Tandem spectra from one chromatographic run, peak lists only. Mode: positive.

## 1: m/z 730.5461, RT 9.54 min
strong (>30%): 601.5207 603.5346
medium (5-30%): 123.1161 183.0424 263.2369 341.3073 602.5226 604.5399 605.5392
weak (<5%): 337.2763

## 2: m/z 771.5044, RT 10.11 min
strong (>30%): 771.5013
medium (5-30%): 184.0758 195.0044 493.2799 519.2946 631.5638 769.4846
weak (<5%): 325.2078 335.2556 467.2537 489.2481 491.2542 494.2825 575.5067 576.5131 589.4702 598.4919 603.5328 627.5215 629.5516 632.5681 633.5667

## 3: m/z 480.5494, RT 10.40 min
strong (>30%): 480.5500

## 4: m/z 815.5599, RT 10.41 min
strong (>30%): 184.0737 815.5598
medium (5-30%): 337.1079 447.2908 621.4199 812.6170
weak (<5%): 157.1017 185.0753 186.1247 389.2585 505.3447 575.4941 603.5293 629.5533 630.5599 631.5550 673.6188 674.5994 737.4970 738.5154

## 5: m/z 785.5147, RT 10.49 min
strong (>30%): 184.0729 785.5145
medium (5-30%): 337.1690 417.2496 599.5019 601.5174 603.5369 657.5817 658.5834
weak (<5%): 87.0443 117.0883 183.0409 200.1221 359.2053 475.2868 533.3323 591.3743 597.4906 600.4966 602.5189 604.5455 649.4152 707.4534 763.5118 765.5012 783.5699

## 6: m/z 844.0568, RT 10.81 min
strong (>30%): 844.0573
medium (5-30%): 475.2871 533.3285 591.3759 649.4109 765.4880
weak (<5%): 87.0465 115.0777 157.1218 200.1196 203.1290 229.1431 261.1691 287.1823 338.2813 341.1943 359.2022 417.2426 534.3371 575.5106 597.4878 599.5051 603.5386 650.4249 707.4637 708.4763 775.5185 820.5490 821.0487 823.5451 824.5457 841.5949 842.0938

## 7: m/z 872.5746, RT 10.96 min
strong (>30%): 872.5750
medium (5-30%): 417.2464 533.3270 649.4158 707.4578
weak (<5%): 87.0443 99.0814 157.1201 200.1212 203.1268 229.1449 261.1652 319.2033 341.1854 399.2305 475.2914 534.3271 591.3642 592.3774 593.2801 593.3743 708.4604 765.5013 766.4929 823.5335 849.5764 870.0934 870.5957

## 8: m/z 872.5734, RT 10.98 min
strong (>30%): 872.5767
medium (5-30%): 87.0447 649.4133 707.4600 765.4975
weak (<5%): 117.0928 145.0832 157.1202 200.1227 229.1420 258.1655 261.1659 341.2015 359.2080 399.2248 417.2482 418.2473 475.2847 476.2915 531.3079 533.2521 533.3325 534.3286 575.5031 591.3748 592.3835 593.2848 650.4196 708.4605 766.4910 823.5410 824.5435 849.5671 850.0742 870.0966 870.5850

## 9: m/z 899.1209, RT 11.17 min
strong (>30%): 87.0449 117.0915 157.1248 175.1346 200.1206 291.2075 359.2041 400.2533 417.2472 475.2936 476.2810 533.3302 534.3358 591.3691 649.4128 650.4224 707.4575 708.4521 765.4981 823.5341 881.5864 882.5770 899.1336
medium (5-30%): 115.0756 575.5015 592.3861 824.5458 879.5999

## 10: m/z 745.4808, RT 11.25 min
strong (>30%): 148.9969 601.5187 603.5333 745.4743
medium (5-30%): 109.1016 167.0094 183.0408 277.1833 301.2146 443.2584 465.2311 467.2553 575.4997 576.5099 589.4468 597.4904 599.5015 600.5218 602.5202 604.5420 605.5368 619.4670 620.4697 621.4816 622.4929 623.5028 624.5112
weak (<5%): 121.1025 195.0013 263.2356 313.2756 489.2333 590.4509 598.4897 625.5222 743.4601

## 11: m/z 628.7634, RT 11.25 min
strong (>30%): 628.7592
medium (5-30%): 438.2898 447.3015 625.3060
weak (<5%): 342.2229

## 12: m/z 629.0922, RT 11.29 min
strong (>30%): 629.0995
medium (5-30%): 505.3351

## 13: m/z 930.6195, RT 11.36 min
strong (>30%): 930.6193
weak (<5%): 87.0448 157.1199 175.1290 200.1212 229.1416 258.1681 359.1986 417.2460 475.2794 476.2899 533.3316 591.3812 592.3737 649.4180 650.4063 705.4390 707.4573 765.4937 766.5041 824.5363 881.5790 928.1336 928.6463

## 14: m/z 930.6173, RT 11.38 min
strong (>30%): 930.6163
medium (5-30%): 533.3312
weak (<5%): 87.0449 115.0778 157.1221 175.1317 200.1183 341.1934 399.2375 417.2491 475.2842 591.3754 707.4557 765.4921 823.5513 928.1326 928.6425

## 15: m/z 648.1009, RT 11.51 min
strong (>30%): 337.1064 648.1033
medium (5-30%): 338.1108 632.0863
weak (<5%): 331.2015 351.2265 389.2545 409.2661 475.2876 510.3212 591.3724 621.4160 632.7534

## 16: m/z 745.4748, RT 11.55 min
strong (>30%): 745.4739
medium (5-30%): 148.9972 301.2092 325.2134 465.2352 467.2499 489.2356 575.5007 601.5205 602.5262 603.5321 604.5426 619.4658 623.5016
weak (<5%): 121.1009 170.9841 183.0414 195.0010 211.0088 263.2327 302.2148 443.2530 466.2417 490.2394 576.5046 597.4830 599.5093 620.4820 621.4901 622.4924 624.5057 743.4756 743.5685

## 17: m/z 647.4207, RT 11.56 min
strong (>30%): 337.1046 647.4230
medium (5-30%): 338.1049 417.2460 438.2862 475.2736 481.2986 523.4283 533.3380 563.3741 621.4118 632.0815 632.4210 632.7581

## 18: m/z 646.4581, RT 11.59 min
strong (>30%): 337.1038
medium (5-30%): 447.2915 467.3168 523.4413 563.3687 632.0906

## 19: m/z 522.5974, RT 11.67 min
strong (>30%): 522.5969
medium (5-30%): 520.5804

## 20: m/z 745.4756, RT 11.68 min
strong (>30%): 745.4744
medium (5-30%): 148.9970 170.9800 301.2110 325.2135 443.2456 467.2544 489.2371 599.5031 601.5179 602.5239 603.5375 623.5015
weak (<5%): 109.1003 135.1182 167.0047 195.0041 263.2246 326.2166 465.2328 466.2405 468.2623 469.2716 490.2399 575.5043 600.5054 604.5424 619.4754 620.4654 621.4852 622.4911 624.5004 625.5173 743.4769

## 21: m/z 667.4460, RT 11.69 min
strong (>30%): 667.4493
medium (5-30%): 467.3184 475.2752 651.7665

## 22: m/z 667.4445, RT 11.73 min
strong (>30%): 667.4461
medium (5-30%): 438.2852 452.2830 475.2784 651.4339 651.7672
weak (<5%): 417.2635 447.2966 510.3211 545.4205 563.3699 591.3731 652.1057

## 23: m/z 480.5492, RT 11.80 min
strong (>30%): 480.5496

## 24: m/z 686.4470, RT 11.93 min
strong (>30%): 686.4487
medium (5-30%): 533.3183 670.7880
weak (<5%): 157.1191 510.3226 597.3887 671.1146 683.4257

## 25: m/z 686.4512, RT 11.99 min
strong (>30%): 686.4496
medium (5-30%): 452.2854
weak (<5%): 87.0455 394.2375 417.2461 423.2687 475.2865 591.3782 615.4938 649.4195 670.7696 671.1144

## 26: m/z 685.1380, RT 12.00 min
strong (>30%): 475.2878 481.3122 533.3298 591.3624 597.3908 615.4997 649.4221 670.7770 671.1116 671.4603

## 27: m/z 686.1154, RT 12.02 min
strong (>30%): 686.1196
medium (5-30%): 423.2548 447.2898 475.2859 533.3358 615.4977 616.4959 670.7736 671.1129
weak (<5%): 394.2446 438.2823

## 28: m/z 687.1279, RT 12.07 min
strong (>30%): 685.4384 687.1323
medium (5-30%): 496.8358
weak (<5%): 360.2055

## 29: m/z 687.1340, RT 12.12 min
strong (>30%): 687.1356
medium (5-30%): 380.2440 505.3346 615.5023 616.4851 685.4398
weak (<5%): 447.2791 467.3148 563.3787 685.3630

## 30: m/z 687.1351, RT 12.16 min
strong (>30%): 687.1326
medium (5-30%): 615.4966 616.5000 685.4424
weak (<5%): 438.7946 617.4990

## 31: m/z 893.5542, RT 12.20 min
strong (>30%): 539.2421 540.2451 893.5527
medium (5-30%): 615.2557 616.2580
weak (<5%): 541.2524 583.2307

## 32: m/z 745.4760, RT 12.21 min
strong (>30%): 745.4744
medium (5-30%): 148.9977 301.2081 325.2075 443.2534 465.2363 467.2560 489.2353 601.5198 603.5317 623.5039
weak (<5%): 170.9813 263.2344 466.2433 575.5042 602.5182 604.5417 621.4711 622.4902 742.4456 743.4472

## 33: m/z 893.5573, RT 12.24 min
strong (>30%): 539.2421 540.2433 615.2567 893.5540
medium (5-30%): 541.2476 614.2496 616.2596

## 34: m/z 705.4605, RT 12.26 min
strong (>30%): 705.4679
medium (5-30%): 87.0449 365.1308 452.2764 452.7798 481.3120 533.3326 576.5089 577.5146 591.3772 690.1262 690.4594 690.7981
weak (<5%): 394.2427 417.2483 597.3858

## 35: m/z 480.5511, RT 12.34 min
strong (>30%): 480.5500

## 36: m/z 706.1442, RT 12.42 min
strong (>30%): 706.1497
medium (5-30%): 365.1351 366.1391 438.2839 438.7830 576.5090 577.5189

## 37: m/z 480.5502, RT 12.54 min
strong (>30%): 480.5494

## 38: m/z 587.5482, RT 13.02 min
strong (>30%): 587.5485
weak (<5%): 587.4016

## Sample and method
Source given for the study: food metagenome
MS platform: maXis
Material: Pepper_hot_chili_raw
Food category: food_source_plant
Extract: ethanol-water (19:1)
Setting: solid material, frozen
Method: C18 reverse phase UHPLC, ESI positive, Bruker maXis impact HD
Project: GFOP - Food - Beverage - Data set 1
Keywords: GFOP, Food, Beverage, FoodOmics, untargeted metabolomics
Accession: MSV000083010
